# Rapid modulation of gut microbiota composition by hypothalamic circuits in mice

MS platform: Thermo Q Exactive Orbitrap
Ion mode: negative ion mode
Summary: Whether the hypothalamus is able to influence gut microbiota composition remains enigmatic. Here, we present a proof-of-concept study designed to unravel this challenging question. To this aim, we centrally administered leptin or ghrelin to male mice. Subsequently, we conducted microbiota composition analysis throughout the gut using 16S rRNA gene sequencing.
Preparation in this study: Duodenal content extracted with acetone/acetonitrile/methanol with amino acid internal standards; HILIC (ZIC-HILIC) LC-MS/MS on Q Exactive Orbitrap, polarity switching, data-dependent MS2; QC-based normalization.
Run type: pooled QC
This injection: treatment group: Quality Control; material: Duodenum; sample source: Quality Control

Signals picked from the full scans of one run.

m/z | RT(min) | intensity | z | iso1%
122.0009 | 5.22 | 5.7e4 | - | -
204.0704 | 5.22 | 4.6e4 | - | -
437.2673 | 5.22 | 4.6e4 | - | -
173.0471 | 5.22 | 3.3e4 | - | -
194.1042 | 5.22 | 3.1e4 | - | -
229.0861 | 5.27 | 3.6e4 | - | -
399.2759 | 5.27 | 3.1e4 | - | -
85.0300 | 5.32 | 1.2e5 | - | -
236.0528 | 5.32 | 1.1e5 | - | -
155.0474 | 5.32 | 7.8e4 | - | -
163.0622 | 5.38 | 3.0e5 | - | -
111.0101 | 5.38 | 1.5e5 | - | -
136.8643 | 5.38 | 1.4e5 | - | -
706.3133 | 5.38 | 9.5e4 | - | -
239.9973 | 5.38 | 7.0e4 | - | -
447.1343 | 5.38 | 6.7e4 | - | -
112.0529 | 5.38 | 3.9e4 | - | -
780.2256 | 5.38 | 3.2e4 | - | -
145.0153 | 5.43 | 4.9e5 | - | -
134.8662 | 5.43 | 3.1e5 | - | -
182.9778 | 5.43 | 1.2e5 | - | -
401.1565 | 5.43 | 5.6e4 | - | -
191.9947 | 5.43 | 4.0e4 | - | -
180.0344 | 5.43 | 3.0e4 | - | -
767.5457 | 5.43 | 2.9e4 | - | -
132.8691 | 5.49 | 5.3e5 | - | -
182.9961 | 5.49 | 1.4e5 | - | -
185.0574 | 5.49 | 7.3e4 | - | -
137.0368 | 5.49 | 2.9e4 | - | -
230.9980 | 5.54 | 3.9e5 | - | -
688.3040 | 5.54 | 4.8e4 | - | -
193.0184 | 5.54 | 3.6e4 | - | -
79.9563 | 5.54 | 3.2e4 | - | -
91.0189 | 5.54 | 2.4e4 | - | -
68.9955 | 5.60 | 6.5e5 | - | -
217.0834 | 5.65 | 5.6e4 | - | -
168.9821 | 5.71 | 1.7e5 | - | -
514.3473 | 5.76 | 2.1e5 | - | -
473.1459 | 5.81 | 3.5e5 | - | -
513.9695 | 5.81 | 1.0e5 | - | -
128.5744 | 5.87 | 7.1e5 | - | -
128.8251 | 5.87 | 1.9e5 | - | -
391.1548 | 5.87 | 5.3e4 | - | -
129.0400 | 5.87 | 2.5e4 | - | -
515.3189 | 5.92 | 2.9e5 | - | -
531.2998 | 5.92 | 1.0e5 | - | -
514.3695 | 5.92 | 9.4e4 | - | -
498.2497 | 5.92 | 5.7e4 | - | -
556.3323 | 5.98 | 1.3e5 | - | -
547.2940 | 5.98 | 1.1e5 | - | -
88.0045 | 5.98 | 4.4e4 | - | -
91.9906 | 6.03 | 1.7e5 | - | -
80.9655 | 6.09 | 1.7e5 | - | -
232.9765 | 6.09 | 9.2e4 | - | -
528.2628 | 6.14 | 4.6e5 | 1 | 35
231.9318 | 6.14 | 2.0e5 | - | -
94.0053 | 6.14 | 6.3e4 | - | -
103.0047 | 6.14 | 5.1e4 | - | -
247.0935 | 6.19 | 8.8e5 | - | -
86.0000 | 6.19 | 6.5e5 | - | -
175.0257 | 6.19 | 5.1e5 | - | -
226.9968 | 6.19 | 4.6e5 | - | -
166.9947 | 6.19 | 2.8e5 | - | -
173.0576 | 6.19 | 2.8e5 | - | -
134.8664 | 6.19 | 2.7e5 | - | -
254.0146 | 6.19 | 2.6e5 | - | -
226.0573 | 6.19 | 2.5e5 | - | -
182.9803 | 6.19 | 1.8e5 | - | -
135.0327 | 6.19 | 1.8e5 | - | -
147.0310 | 6.19 | 1.7e5 | - | -
136.8642 | 6.19 | 1.6e5 | - | -
229.0060 | 6.19 | 1.5e5 | - | -
170.9436 | 6.19 | 1.4e5 | - | -
130.9312 | 6.19 | 1.0e5 | - | -
96.0099 | 6.19 | 6.4e4 | - | -
366.9850 | 6.19 | 6.0e4 | - | -
145.0517 | 6.19 | 5.7e4 | - | -
106.0238 | 6.19 | 4.7e4 | - | -
124.0164 | 6.19 | 4.4e4 | - | -
137.9679 | 6.19 | 4.1e4 | - | -
193.0361 | 6.19 | 3.4e4 | - | -
555.2735 | 6.25 | 8.6e5 | 1 | 25
762.3885 | 6.25 | 7.7e5 | 1 | 40
199.0385 | 6.25 | 5.3e5 | - | -
759.2914 | 6.25 | 2.9e5 | - | -
337.0388 | 6.25 | 1.5e5 | - | -
742.5397 | 6.25 | 1.2e5 | 1 | 48
499.2927 | 6.25 | 5.7e4 | - | -
303.2327 | 6.25 | 5.2e4 | - | -
163.0622 | 6.25 | 4.9e4 | - | -
165.0427 | 6.25 | 3.1e4 | - | -
525.2693 | 6.30 | 7.5e4 | - | -
91.0146 | 6.30 | 5.1e4 | - | -
399.2752 | 6.30 | 4.9e4 | - | -
194.9894 | 6.30 | 4.1e4 | - | -
116.0366 | 6.30 | 3.7e4 | - | -
706.3134 | 6.36 | 2.1e5 | 1 | 46
91.9906 | 6.36 | 1.4e5 | - | -
509.2883 | 6.36 | 1.2e5 | - | -
690.3182 | 6.36 | 7.4e4 | - | -
433.2362 | 6.36 | 7.0e4 | - | -
182.9237 | 6.36 | 3.8e4 | - | -
193.0724 | 6.36 | 2.5e4 | - | -
774.5470 | 6.41 | 3.7e5 | 1 | 42
507.2731 | 6.41 | 3.3e5 | - | -
216.0992 | 6.41 | 2.5e5 | - | -
778.5774 | 6.41 | 5.4e4 | - | -
128.6998 | 6.41 | 4.3e4 | - | -
514.2527 | 6.47 | 9.0e5 | - | -
528.2986 | 6.47 | 5.4e5 | - | -
746.5137 | 6.47 | 5.1e5 | 1 | 55
750.5473 | 6.47 | 2.8e5 | 1 | 47
539.1222 | 6.47 | 2.7e5 | - | -
748.5308 | 6.47 | 1.5e5 | - | -
140.9873 | 6.47 | 9.2e4 | - | -
511.3032 | 6.47 | 6.5e4 | - | -
91.0184 | 6.47 | 3.9e4 | - | -
278.6061 | 6.47 | 3.7e4 | - | -
114.9910 | 6.47 | 3.2e4 | - | -
722.5143 | 6.52 | 2.5e5 | 1 | 51
704.2980 | 6.52 | 9.8e4 | - | -
222.0808 | 6.52 | 7.9e4 | - | -
91.0117 | 6.52 | 7.2e4 | - | -
127.0161 | 6.52 | 4.0e4 | - | -
191.0104 | 6.52 | 4.0e4 | - | -
483.2725 | 6.58 | 7.1e5 | 1 | 22
508.2214 | 6.58 | 5.5e5 | - | -
545.2781 | 6.58 | 1.1e5 | - | -
738.5084 | 6.63 | 7.8e5 | 1 | 43
762.5103 | 6.63 | 4.4e5 | 1 | 44
790.5408 | 6.63 | 3.9e5 | 1 | 42
168.9821 | 6.63 | 3.6e5 | - | -
885.5507 | 6.63 | 3.4e5 | 1 | 51
764.5255 | 6.63 | 3.1e5 | 1 | 48
135.0325 | 6.63 | 1.7e5 | - | -
151.0271 | 6.69 | 4.0e5 | - | -
68.9957 | 6.69 | 3.3e5 | - | -
740.5232 | 6.74 | 5.6e5 | - | -
714.5088 | 6.80 | 6.3e5 | 1 | 47
80.9655 | 6.80 | 6.1e5 | - | -
139.0081 | 6.80 | 5.9e5 | - | -
182.9861 | 6.80 | 3.5e5 | - | -
857.5210 | 6.80 | 1.5e5 | 1 | 50
861.5519 | 6.91 | 6.8e5 | 1 | 55
91.9912 | 6.91 | 2.5e5 | - | -
513.9760 | 6.96 | 3.4e5 | - | -
271.1274 | 6.96 | 1.3e5 | - | -
128.8251 | 7.02 | 4.9e5 | - | -
514.6025 | 7.02 | 3.1e5 | - | -
496.2708 | 7.02 | 1.9e5 | - | -
498.2497 | 7.02 | 1.4e5 | - | -
79.9566 | 7.02 | 1.1e5 | - | -
79.9553 | 7.02 | 1.1e5 | - | -
243.1713 | 7.02 | 9.5e4 | - | -
723.4801 | 7.07 | 2.8e5 | 2 | 94
528.2620 | 7.12 | 8.2e5 | - | -
706.3129 | 7.12 | 7.7e5 | 1 | 38
180.9822 | 7.12 | 3.7e5 | - | -
229.0057 | 7.18 | 2.2e5 | - | -
409.2362 | 7.18 | 1.5e5 | - | -
228.9824 | 7.18 | 1.3e5 | - | -
437.2673 | 7.18 | 1.0e5 | - | -
433.2358 | 7.18 | 8.5e4 | - | -
91.0192 | 7.18 | 3.7e4 | - | -
68.9957 | 7.23 | 8.2e5 | - | -
221.0307 | 7.23 | 6.8e5 | - | -
86.0001 | 7.23 | 6.7e5 | - | -
135.9721 | 7.23 | 5.5e5 | - | -
85.0299 | 7.23 | 5.4e5 | - | -
297.0462 | 7.23 | 4.1e5 | - | -
328.2242 | 7.23 | 3.2e5 | 1 | 16
113.9902 | 7.23 | 2.1e5 | - | -
182.9977 | 7.23 | 2.0e5 | - | -
133.0113 | 7.23 | 1.7e5 | - | -
150.9990 | 7.23 | 1.7e5 | - | -
337.0413 | 7.23 | 1.5e5 | - | -
96.0099 | 7.23 | 1.5e5 | - | -
103.0410 | 7.23 | 1.0e5 | - | -
171.0786 | 7.23 | 9.7e4 | - | -
354.9211 | 7.23 | 8.7e4 | - | -
90.9930 | 7.23 | 8.1e4 | - | -
82.9465 | 7.23 | 7.0e4 | - | -
194.9894 | 7.23 | 6.2e4 | - | -
165.0315 | 7.23 | 4.8e4 | - | -
137.9680 | 7.23 | 4.0e4 | - | -
112.9891 | 7.29 | 6.5e5 | 1 | 8
178.8162 | 7.29 | 5.8e5 | - | -
810.5311 | 7.29 | 4.7e5 | - | -
220.7673 | 7.29 | 4.2e5 | - | -
834.5293 | 7.29 | 4.0e5 | 1 | 55
178.9781 | 7.29 | 3.2e5 | - | -
180.8136 | 7.29 | 2.9e5 | - | -
541.2640 | 7.29 | 2.4e5 | - | -
187.0386 | 7.29 | 2.4e5 | - | -
418.0269 | 7.29 | 1.9e5 | - | -
182.9809 | 7.29 | 1.9e5 | - | -
124.9562 | 7.29 | 1.7e5 | - | -
80.9653 | 7.29 | 1.5e5 | - | -
119.0361 | 7.29 | 1.2e5 | - | -
177.0415 | 7.29 | 8.8e4 | - | -
